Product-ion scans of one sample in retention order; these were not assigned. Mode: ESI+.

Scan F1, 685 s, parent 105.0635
79.041 12
103.046 10
105.064 100

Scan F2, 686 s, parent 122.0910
79.012 4
79.970 4
105.064 100
122.090 27

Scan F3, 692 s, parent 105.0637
77.030 12
90.018 14
95.043 10
103.044 5
105.064 100

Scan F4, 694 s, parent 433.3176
81.056 16
82.072 15
83.074 13
84.074 41
85.082 13
97.092 24
98.018 13
99.108 13
101.102 17
111.110 22
129.095 13
151.153 14
153.157 16
156.977 17
186.110 19
188.028 24
203.094 23
205.126 12
205.155 15
207.106 21
209.185 13
217.125 14
221.147 12
267.274 23
268.270 13
283.105 16
284.088 33
285.195 20
285.238 17
299.253 36
300.924 14
301.113 100
341.305 48
355.320 19
380.205 15
431.197 12

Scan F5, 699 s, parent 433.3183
80.937 5
81.062 28
82.937 5
83.077 18
84.074 67
85.093 27
86.091 8
87.094 7
95.079 25
96.081 5
97.096 8
101.102 13
109.073 5
109.093 7
111.106 8
123.112 12
129.098 19
136.075 8
137.125 10
203.093 15
203.141 5
207.111 5
207.206 7
217.120 7
222.129 6
261.040 6
266.069 6
267.267 11
271.229 14
283.107 21
284.083 15
299.258 68
301.115 100
302.118 12
341.305 31
357.141 5

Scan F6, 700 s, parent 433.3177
81.062 14
83.078 13
84.073 39
85.095 15
95.079 16
97.095 8
101.102 6
109.096 9
111.110 10
123.109 10
129.098 9
137.124 9
155.004 7
203.100 6
204.120 5
266.077 4
267.269 5
271.221 5
284.087 14
299.256 21
301.114 100
302.117 7
341.303 17
342.314 4
357.149 5

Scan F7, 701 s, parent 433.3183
81.061 9
83.075 18
84.073 62
85.077 7
85.094 18
86.097 6
95.081 7
97.094 18
101.102 10
109.096 12
111.108 5
123.111 18
129.096 6
137.127 9
165.159 6
179.180 5
185.125 7
266.074 7
267.278 5
271.221 10
283.105 11
284.086 14
299.254 27
300.254 7
301.116 100
302.116 5
341.301 16
357.143 9
369.330 12

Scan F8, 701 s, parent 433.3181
81.065 9
83.078 5
84.073 47
85.055 4
85.095 22
95.078 14
97.094 5
103.031 7
109.097 18
111.110 12
123.110 13
129.096 12
130.105 4
137.127 10
151.141 4
186.111 5
203.103 6
243.235 7
249.257 5
266.077 7
267.267 10
271.228 14
283.103 8
284.089 25
299.257 46
301.116 100
302.121 11
341.303 17
357.141 6
369.347 5
375.159 4

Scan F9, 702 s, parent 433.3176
81.062 10
83.077 12
84.073 40
85.077 6
85.095 10
95.078 21
97.095 6
101.099 12
109.094 15
111.085 11
111.109 9
113.133 5
123.112 8
125.125 5
129.099 18
137.127 7
155.006 4
186.107 5
203.105 6
203.139 7
221.152 8
225.218 6
266.076 9
267.266 11
271.225 12
272.236 6
284.091 22
299.257 51
301.115 100
302.116 15
341.308 13
342.303 5
343.310 5
357.139 16
375.153 4

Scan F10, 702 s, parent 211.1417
86.087 16
87.089 6
98.052 6
131.974 6
137.861 5
138.119 5
154.074 9
155.151 8
184.158 7
211.142 100

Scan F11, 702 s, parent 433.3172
81.062 9
83.076 18
84.073 58
85.091 9
86.093 4
95.078 45
96.079 6
97.094 7
101.100 14
103.035 6
109.101 11
111.110 6
123.112 20
129.095 17
130.103 7
131.083 7
132.978 5
137.125 6
147.103 4
207.209 4
221.149 5
266.069 8
271.225 10
283.105 10
284.087 23
299.256 39
300.194 4
300.265 8
301.114 100
302.123 14
313.090 5
341.310 28
342.311 6
348.157 4
369.336 7
431.296 5

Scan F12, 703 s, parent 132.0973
86.089 100
87.997 15
111.017 9
116.069 5
132.097 80

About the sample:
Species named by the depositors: Homo sapiens
Mass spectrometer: maXis
Preparation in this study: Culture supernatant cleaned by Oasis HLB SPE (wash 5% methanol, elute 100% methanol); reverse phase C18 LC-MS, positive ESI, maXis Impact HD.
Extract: SPE, 100% methanol elution
Material: culture supernatant
Strain: Staphylococcus epidermidis M23864:W2
Method: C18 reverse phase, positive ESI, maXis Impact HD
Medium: tryptic soy broth
Setting: aerobic
Study: HMP cultures full set
Tags: bacteria, cultures, gut
